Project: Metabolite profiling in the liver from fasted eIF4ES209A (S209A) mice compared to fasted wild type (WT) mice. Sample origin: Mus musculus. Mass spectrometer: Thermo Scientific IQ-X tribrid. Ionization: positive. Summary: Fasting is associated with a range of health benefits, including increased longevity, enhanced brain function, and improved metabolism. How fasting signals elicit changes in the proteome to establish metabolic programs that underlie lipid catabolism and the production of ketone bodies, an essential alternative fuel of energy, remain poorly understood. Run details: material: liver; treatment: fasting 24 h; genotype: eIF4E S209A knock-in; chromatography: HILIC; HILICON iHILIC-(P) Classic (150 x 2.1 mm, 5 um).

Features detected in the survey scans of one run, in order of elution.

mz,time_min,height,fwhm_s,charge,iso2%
870.604,10.84,3.0e4,21,-,-
214.647,10.86,1.8e5,13,2,-
870.531,10.86,5.2e4,14,-,-
810.563,10.86,3.5e4,17,-,-
185.129,10.94,2.6e5,11,2,-
826.602,10.94,3.6e4,17,-,-
174.124,10.97,7.6e4,11,-,-
810.599,10.97,5.8e4,8,-,-
405.011,10.97,4.4e4,8,-,-
870.496,10.97,3.8e4,21,-,-
404.176,11.05,4.1e4,16,-,-
459.619,11.05,3.8e4,6,-,-
402.228,11.08,1.2e5,11,1,-
133.091,11.08,4.4e4,13,-,-
116.073,11.08,4.2e4,14,-,-
172.097,11.08,3.1e4,19,-,-
344.186,11.10,3.4e5,14,1,5
128.107,11.10,8.9e4,13,-,-
155.079,11.10,4.5e4,13,-,-
143.118,11.10,4.2e4,13,-,-
523.999,11.10,3.6e4,11,-,-
144.108,11.10,3.4e4,10,-,-
70.065,11.13,2.3e5,13,-,-
85.076,11.13,1.8e5,13,-,-
133.102,11.13,5.9e4,11,-,-
133.103,11.13,5.2e4,13,-,-
116.074,11.13,4.7e4,13,-,-
134.094,11.13,3.5e4,14,-,-
97.076,11.13,3.4e4,230,-,-
116.075,11.13,3.3e4,11,-,-
177.061,11.13,3.3e4,14,-,-
714.561,11.18,4.2e5,33,-,-
779.521,11.18,3.2e5,36,-,-
779.338,11.18,1.6e5,38,-,-
715.146,11.18,8.2e4,33,-,-
870.457,11.18,3.9e4,6,-,-
779.612,11.21,3.1e5,36,-,-
714.979,11.21,2.3e5,40,-,-
779.247,11.21,9.0e4,35,-,-
123.057,11.21,5.3e4,17,-,-
857.873,11.21,4.2e4,36,-,-
199.132,11.23,3.9e5,13,2,-
132.077,11.23,1.5e5,6,-,-
213.640,11.23,4.8e4,11,-,-
202.647,11.23,4.4e4,11,-,-
714.895,11.29,3.4e5,36,-,-
246.182,11.29,7.1e4,11,-,-
193.132,11.31,2.8e5,13,2,-
714.478,11.31,2.3e5,38,3,-
779.794,11.31,2.1e5,43,-,-
857.171,11.31,8.6e4,25,2,-
186.124,11.31,6.4e4,35,-,-
857.773,11.31,5.3e4,49,-,-
716.727,11.31,4.0e4,10,-,-
716.310,11.31,3.6e4,13,-,-
144.102,11.34,3.2e5,13,1,-
779.430,11.34,2.7e5,38,-,-
779.703,11.34,2.7e5,38,-,-
779.885,11.34,1.6e5,44,-,-
188.140,11.34,1.4e5,13,-,-
714.394,11.34,1.3e5,38,-,-
715.062,11.34,1.2e5,35,-,-
780.067,11.34,5.8e4,38,-,-
716.477,11.34,4.5e4,16,-,-
372.217,11.42,2.1e5,13,1,-
779.976,11.42,9.8e4,44,-,-
113.107,11.42,8.5e4,14,-,-
130.086,11.45,1.6e5,14,-,-
98.096,11.45,1.5e5,13,-,-
857.372,11.45,1.2e5,36,-,-
857.472,11.45,1.2e5,38,-,-
857.272,11.45,1.1e5,36,-,-
142.086,11.45,5.7e4,16,-,-
857.071,11.45,3.4e4,40,-,-
659.827,11.45,3.0e4,14,-,-
857.572,11.47,1.0e5,46,-,-
230.125,11.47,1.0e5,14,-,-
714.311,11.47,3.6e4,30,-,-
939.970,11.50,5.6e4,22,-,-
715.229,11.50,5.5e4,13,-,-
952.523,11.50,5.5e4,6,-,-
870.493,11.50,5.3e4,19,-,-
952.634,11.50,5.2e4,17,-,-
903.937,11.50,4.9e4,16,-,-
952.745,11.50,4.6e4,38,-,-
952.858,11.50,4.1e4,11,-,-
870.567,11.50,3.0e4,13,-,-
705.141,11.53,1.1e5,30,-,-
405.201,11.53,4.4e4,17,-,-
89.071,11.53,4.1e4,24,-,-
810.531,11.53,3.9e4,13,-,-
164.930,11.53,3.2e4,22,-,-
233.915,11.55,5.7e4,41,-,-
780.158,11.55,4.2e4,38,-,-
705.475,11.58,3.6e4,19,-,-
846.167,11.58,3.4e4,27,-,-
705.391,11.60,7.6e4,20,-,-
142.948,11.60,6.6e4,44,-,-
128.954,11.60,5.3e4,36,-,-
121.105,11.63,1.2e5,93,-,-
705.224,11.63,1.2e5,25,-,-
870.421,11.63,4.4e4,9,-,-
845.867,11.63,4.1e4,24,-,-
769.426,11.66,8.2e4,20,-,-
246.170,11.68,1.7e5,13,-,-
246.162,11.68,7.2e4,11,-,-
768.970,11.68,6.6e4,16,-,-
846.067,11.68,4.7e4,27,-,-
769.335,11.71,8.0e4,25,-,-
246.201,11.71,7.4e4,11,-,-
835.260,11.71,6.0e4,8,-,-
704.973,11.71,4.7e4,35,-,-
769.517,11.71,4.5e4,20,-,-
120.104,11.71,4.1e4,27,-,-
903.896,11.71,3.3e4,21,-,-
247.179,11.73,2.6e5,11,-,-
457.270,11.73,2.5e5,11,1,-
123.594,11.73,1.6e5,13,-,-
268.163,11.73,1.3e5,11,-,-
611.144,11.73,3.6e4,11,-,-
769.243,11.76,1.2e5,24,-,-
769.152,11.76,9.1e4,13,-,-
769.062,11.76,8.1e4,27,-,-
705.057,11.76,8.1e4,25,2,-
845.966,11.76,6.5e4,9,-,-
768.878,11.76,4.2e4,17,-,-
933.407,11.76,3.9e4,8,-,-
881.439,11.76,3.4e4,8,-,-
246.205,11.76,3.2e4,11,-,-
705.308,11.79,8.9e4,25,-,-
839.405,11.79,5.1e4,8,-,-
216.632,11.81,3.5e4,11,-,-
325.161,11.92,7.6e4,16,-,-
863.994,11.92,6.9e4,11,-,-
262.129,11.92,3.9e4,14,-,-
210.109,11.97,4.0e4,22,-,-
226.087,11.97,3.8e4,19,-,-
864.397,11.97,3.4e4,9,-,-
147.126,11.97,3.3e4,9,-,-
925.923,11.97,3.2e4,17,-,-
925.493,11.97,3.1e4,24,-,-
100.076,12.00,1.9e5,16,-,-
174.124,12.00,1.4e5,11,-,-
147.118,12.00,1.3e5,14,-,-
147.106,12.00,1.2e5,16,-,-
191.077,12.00,1.2e5,16,-,-
147.107,12.00,1.1e5,14,-,-
147.122,12.00,6.6e4,14,-,-
212.086,12.00,6.5e4,19,-,-
925.636,12.00,5.8e4,13,-,-
212.107,12.00,5.7e4,27,-,-
303.203,12.00,5.2e4,11,-,-
925.779,12.00,4.9e4,14,-,-
315.188,12.00,4.7e4,13,-,-
130.081,12.00,4.1e4,9,-,-
147.102,12.00,3.9e4,13,-,-
340.191,12.00,3.8e4,14,-,-
101.107,12.00,3.5e4,16,-,-
112.076,12.00,3.0e4,24,-,-
129.102,12.02,4.7e5,14,1,-
169.095,12.02,2.3e5,14,-,-
188.140,12.02,1.9e5,11,1,-
85.065,12.02,1.3e5,14,-,-
148.110,12.02,1.1e5,16,-,-
423.184,12.02,8.7e4,17,1,-
117.102,12.02,8.7e4,17,-,-
863.927,12.02,6.5e4,13,-,-
82.065,12.02,5.4e4,14,-,-
864.261,12.02,3.8e4,13,-,-
864.327,12.02,3.7e4,14,-,-
835.577,12.02,3.5e4,44,-,-
870.642,12.02,3.3e4,11,-,-
156.113,12.02,2.9e4,11,-,-
130.089,12.05,1.1e5,11,-,-
185.069,12.05,7.6e4,14,-,-
147.104,12.05,5.6e4,17,-,-
863.860,12.05,3.8e4,14,3,-
147.124,12.05,3.2e4,14,-,-
925.851,12.08,3.8e4,24,-,-
925.707,12.10,3.8e4,19,-,-
864.061,12.13,6.7e4,21,-,-
863.793,12.13,5.2e4,10,3,-
251.055,12.13,3.6e4,49,-,-
320.218,12.26,1.1e5,22,1,-
881.496,12.26,9.8e4,24,-,-
991.619,12.26,9.7e4,17,-,-
835.048,12.26,7.1e4,16,-,-
175.119,12.29,1.9e5,13,-,-
881.607,12.29,1.0e5,19,3,-
933.407,12.29,8.4e4,27,-,-
881.830,12.29,7.7e4,20,-,-
991.493,12.29,6.7e4,6,-,-
793.547,12.29,6.7e4,36,-,-
123.964,12.29,6.5e4,93,-,-
835.417,12.29,6.3e4,27,-,-
933.525,12.29,5.8e4,25,-,-
940.012,12.29,3.0e4,14,-,-
428.037,12.29,3.0e4,9,-,-
881.662,12.31,9.6e4,13,1,-
793.647,12.31,6.9e4,22,-,-
